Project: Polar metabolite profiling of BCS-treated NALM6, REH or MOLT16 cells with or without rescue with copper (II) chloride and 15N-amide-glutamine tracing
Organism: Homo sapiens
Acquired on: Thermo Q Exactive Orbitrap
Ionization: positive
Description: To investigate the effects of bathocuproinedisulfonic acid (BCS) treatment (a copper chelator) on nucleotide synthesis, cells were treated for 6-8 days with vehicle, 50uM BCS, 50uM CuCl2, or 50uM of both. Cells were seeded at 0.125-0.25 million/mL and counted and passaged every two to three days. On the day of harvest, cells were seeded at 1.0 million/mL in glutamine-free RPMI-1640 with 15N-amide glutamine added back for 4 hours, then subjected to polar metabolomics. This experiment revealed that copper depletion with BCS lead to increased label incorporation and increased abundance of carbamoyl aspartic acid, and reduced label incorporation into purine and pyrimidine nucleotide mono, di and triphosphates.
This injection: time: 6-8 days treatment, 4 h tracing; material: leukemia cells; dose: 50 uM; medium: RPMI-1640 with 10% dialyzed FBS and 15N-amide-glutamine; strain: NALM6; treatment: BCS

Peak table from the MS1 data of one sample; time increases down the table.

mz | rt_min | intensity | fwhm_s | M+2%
320.107 | 10.24 | 7.0e5 | 12 | -
244.190 | 10.24 | 6.1e5 | 23 | -
184.082 | 10.24 | 6.0e5 | 15 | -
204.087 | 10.24 | 5.9e5 | 12 | -
72.044 | 10.24 | 5.8e5 | 10 | -
324.091 | 10.24 | 5.3e5 | 21 | -
609.086 | 10.24 | 4.9e5 | 13 | -
118.079 | 10.24 | 4.6e5 | 13 | -
74.024 | 10.24 | 4.3e5 | 13 | -
233.076 | 10.24 | 3.9e5 | 22 | -
305.096 | 10.24 | 3.6e5 | 12 | -
138.055 | 10.24 | 3.6e5 | 7 | -
320.060 | 10.24 | 3.3e5 | 13 | -
131.118 | 10.24 | 3.2e5 | 19 | -
178.071 | 10.24 | 3.2e5 | 25 | -
149.058 | 10.24 | 3.1e5 | 21 | -
207.061 | 10.24 | 3.1e5 | 21 | -
173.056 | 10.24 | 2.9e5 | 23 | -
139.055 | 10.24 | 2.9e5 | 16 | -
189.051 | 10.24 | 2.7e5 | 21 | -
615.150 | 10.24 | 2.5e5 | 10 | -
366.082 | 10.24 | 2.5e5 | 12 | -
400.087 | 10.24 | 2.4e5 | 13 | -
185.056 | 10.24 | 2.4e5 | 22 | -
156.042 | 10.24 | 2.2e5 | 18 | -
265.102 | 10.24 | 2.1e5 | 29 | -
399.249 | 10.24 | 2.1e5 | 26 | -
413.024 | 10.24 | 2.1e5 | 13 | -
255.008 | 10.24 | 2.0e5 | 25 | -
176.056 | 10.24 | 2.0e5 | 12 | -
285.093 | 10.24 | 1.8e5 | 13 | -
436.107 | 10.24 | 1.8e5 | 21 | -
292.101 | 10.24 | 1.8e5 | 18 | -
184.085 | 10.24 | 1.8e5 | 25 | -
245.065 | 10.24 | 1.8e5 | 21 | -
376.097 | 10.24 | 1.8e5 | 32 | -
103.039 | 10.24 | 1.7e5 | 16 | -
393.101 | 10.24 | 1.7e5 | 13 | -
282.081 | 10.24 | 1.7e5 | 23 | -
378.101 | 10.24 | 1.6e5 | 44 | -
335.057 | 10.24 | 1.6e5 | 13 | -
215.055 | 10.24 | 1.5e5 | 12 | -
208.082 | 10.24 | 1.4e5 | 29 | -
312.091 | 10.24 | 1.3e5 | 19 | -
232.092 | 10.24 | 1.2e5 | 12 | -
159.076 | 10.24 | 1.1e5 | 22 | -
174.998 | 10.24 | 1.0e5 | 12 | -
132.029 | 10.27 | 8.0e5 | 16 | -
136.062 | 10.27 | 6.6e5 | 28 | -
410.072 | 10.27 | 5.4e5 | 19 | -
451.049 | 10.27 | 5.4e5 | 16 | -
433.038 | 10.27 | 5.3e5 | 7 | -
215.066 | 10.27 | 5.1e5 | 18 | -
129.018 | 10.27 | 5.0e5 | 19 | -
266.086 | 10.27 | 5.0e5 | 22 | -
277.115 | 10.27 | 4.2e5 | 7 | -
255.064 | 10.27 | 3.7e5 | 10 | -
318.080 | 10.27 | 2.9e5 | 16 | -
356.128 | 10.27 | 2.8e5 | 10 | -
126.019 | 10.27 | 2.7e5 | 10 | -
334.075 | 10.27 | 2.6e5 | 25 | -
757.082 | 10.27 | 2.5e5 | 15 | -
263.076 | 10.27 | 2.5e5 | 22 | -
194.055 | 10.27 | 2.5e5 | 18 | -
144.029 | 10.27 | 2.3e5 | 22 | -
130.045 | 10.27 | 2.2e5 | 19 | -
307.064 | 10.27 | 2.1e5 | 26 | -
246.060 | 10.27 | 2.0e5 | 25 | -
143.045 | 10.27 | 1.9e5 | 22 | -
287.086 | 10.27 | 1.9e5 | 29 | -
289.065 | 10.27 | 1.8e5 | 13 | -
190.108 | 10.27 | 1.8e5 | 25 | -
444.043 | 10.27 | 1.7e5 | 19 | -
110.024 | 10.27 | 1.7e5 | 10 | -
473.031 | 10.27 | 1.6e5 | 13 | -
192.041 | 10.27 | 1.5e5 | 10 | -
274.054 | 10.27 | 1.5e5 | 16 | -
432.041 | 10.27 | 1.4e5 | 13 | -
309.092 | 10.27 | 1.3e5 | 13 | -
392.117 | 10.27 | 1.3e5 | 16 | -
277.073 | 10.27 | 1.2e5 | 18 | -
170.118 | 10.27 | 1.2e5 | 502 | -
167.045 | 10.27 | 1.2e5 | 32 | -
467.008 | 10.27 | 1.1e5 | 9 | -
360.112 | 10.29 | 4.4e5 | 16 | -
306.081 | 10.29 | 3.3e5 | 22 | -
425.053 | 10.29 | 3.2e5 | 15 | -
429.086 | 10.29 | 1.7e5 | 16 | -
200.056 | 10.29 | 1.4e5 | 31 | -
301.065 | 10.29 | 1.4e5 | 19 | -
319.063 | 10.29 | 1.3e5 | 18 | -
406.096 | 10.29 | 1.1e5 | 12 | -
90.055 | 10.31 | 3.2e5 | 28 | -
125.082 | 10.31 | 2.4e5 | 12 | -
125.076 | 10.31 | 1.7e5 | 21 | -
189.087 | 10.31 | 1.7e5 | 22 | -
184.181 | 10.31 | 1.6e5 | 44 | -
197.104 | 10.31 | 1.3e5 | 16 | -
209.077 | 10.34 | 5.3e5 | 22 | -
211.045 | 10.34 | 4.5e5 | 15 | -
178.109 | 10.34 | 3.6e5 | 18 | -
85.028 | 10.34 | 2.3e5 | 23 | -
197.056 | 10.34 | 1.8e5 | 22 | -
88.039 | 10.34 | 1.8e5 | 21 | -
251.087 | 10.36 | 8.5e5 | 12 | -
215.016 | 10.36 | 7.7e5 | 19 | -
175.024 | 10.36 | 7.7e5 | 19 | -
385.059 | 10.36 | 7.6e5 | 6 | -
206.066 | 10.36 | 6.7e5 | 22 | -
277.138 | 10.36 | 6.7e5 | 15 | -
532.115 | 10.36 | 5.3e5 | 6 | -
234.060 | 10.36 | 5.0e5 | 22 | -
225.072 | 10.36 | 5.0e5 | 16 | -
427.086 | 10.36 | 4.1e5 | 19 | -
193.034 | 10.36 | 3.9e5 | 15 | -
462.054 | 10.36 | 3.6e5 | 21 | -
445.097 | 10.36 | 3.5e5 | 16 | -
241.031 | 10.36 | 3.5e5 | 13 | -
148.056 | 10.36 | 3.5e5 | 9 | -
147.029 | 10.36 | 3.4e5 | 23 | -
216.050 | 10.36 | 3.1e5 | 18 | -
423.016 | 10.36 | 2.9e5 | 12 | -
113.023 | 10.36 | 2.8e5 | 18 | -
420.097 | 10.36 | 2.6e5 | 13 | -
254.086 | 10.36 | 1.9e5 | 16 | -
383.091 | 10.36 | 1.9e5 | 19 | -
415.027 | 10.36 | 1.5e5 | 12 | -
231.069 | 10.36 | 1.3e5 | 9 | -
93.022 | 10.36 | 1.2e5 | 28 | -
379.096 | 10.36 | 1.1e5 | 13 | -
182.045 | 10.36 | 9.9e4 | 28 | -
124.082 | 10.39 | 1.8e5 | 12 | -
179.093 | 10.41 | 5.3e5 | 18 | -
86.060 | 10.41 | 1.9e5 | 40 | -
211.058 | 10.41 | 1.2e5 | 10 | -
166.097 | 10.41 | 1.2e5 | 28 | -
141.066 | 10.41 | 1.1e5 | 38 | -
229.022 | 10.41 | 1.1e5 | 9 | -
380.081 | 10.41 | 1.0e5 | 18 | -
304.065 | 10.44 | 8.4e5 | 18 | -
366.064 | 10.44 | 7.9e5 | 10 | -
373.028 | 10.44 | 7.7e5 | 9 | -
242.065 | 10.44 | 7.4e5 | 6 | -
203.067 | 10.44 | 7.1e5 | 22 | -
142.027 | 10.44 | 6.9e5 | 9 | -
158.045 | 10.44 | 6.4e5 | 6 | -
319.076 | 10.44 | 6.3e5 | 10 | -
350.070 | 10.44 | 5.8e5 | 10 | -
232.042 | 10.44 | 5.8e5 | 18 | -
338.118 | 10.44 | 5.6e5 | 10 | -
365.067 | 10.44 | 5.6e5 | 18 | -
247.055 | 10.44 | 5.6e5 | 9 | -
230.027 | 10.44 | 5.5e5 | 10 | -
363.053 | 10.44 | 5.4e5 | 9 | -
248.076 | 10.44 | 5.2e5 | 22 | -
221.077 | 10.44 | 5.1e5 | 10 | -
371.034 | 10.44 | 4.9e5 | 9 | -
249.107 | 10.44 | 4.8e5 | 6 | -
147.077 | 10.44 | 4.8e5 | 23 | -
264.070 | 10.44 | 4.4e5 | 18 | -
699.090 | 10.44 | 4.4e5 | 6 | -
141.018 | 10.44 | 4.4e5 | 9 | -
288.070 | 10.44 | 4.2e5 | 7 | -
358.096 | 10.44 | 4.0e5 | 19 | -
235.105 | 10.44 | 4.0e5 | 15 | -
350.049 | 10.44 | 4.0e5 | 9 | -
451.118 | 10.44 | 3.8e5 | 6 | -
258.060 | 10.44 | 3.7e5 | 18 | -
144.982 | 10.44 | 3.7e5 | 35 | -
259.091 | 10.44 | 3.7e5 | 7 | -
273.071 | 10.44 | 3.6e5 | 9 | -
186.040 | 10.44 | 3.6e5 | 7 | -
290.086 | 10.44 | 3.6e5 | 9 | -
491.090 | 10.44 | 3.6e5 | 12 | -
701.085 | 10.44 | 3.4e5 | 6 | -
377.081 | 10.44 | 3.3e5 | 10 | -
213.087 | 10.44 | 3.3e5 | 7 | -
235.092 | 10.44 | 3.3e5 | 18 | -
190.071 | 10.44 | 3.2e5 | 23 | -
164.103 | 10.44 | 3.2e5 | 12 | -
160.061 | 10.44 | 3.2e5 | 22 | -
407.128 | 10.44 | 3.1e5 | 4 | -
352.086 | 10.44 | 3.0e5 | 10 | -
155.045 | 10.44 | 3.0e5 | 10 | -
214.071 | 10.44 | 3.0e5 | 9 | -
138.043 | 10.44 | 2.9e5 | 9 | -
368.080 | 10.44 | 2.7e5 | 10 | -
285.071 | 10.44 | 2.7e5 | 7 | -
195.077 | 10.44 | 2.7e5 | 22 | -
187.071 | 10.44 | 2.6e5 | 16 | -
214.091 | 10.44 | 2.5e5 | 19 | -
169.013 | 10.44 | 2.5e5 | 7 | -
224.055 | 10.44 | 2.4e5 | 18 | -
335.096 | 10.44 | 2.4e5 | 10 | -
300.069 | 10.44 | 2.4e5 | 9 | -
289.054 | 10.44 | 2.4e5 | 25 | -
469.129 | 10.44 | 2.3e5 | 9 | -
100.039 | 10.44 | 2.3e5 | 18 | -
364.097 | 10.44 | 2.3e5 | 65 | -
353.106 | 10.44 | 2.2e5 | 18 | -
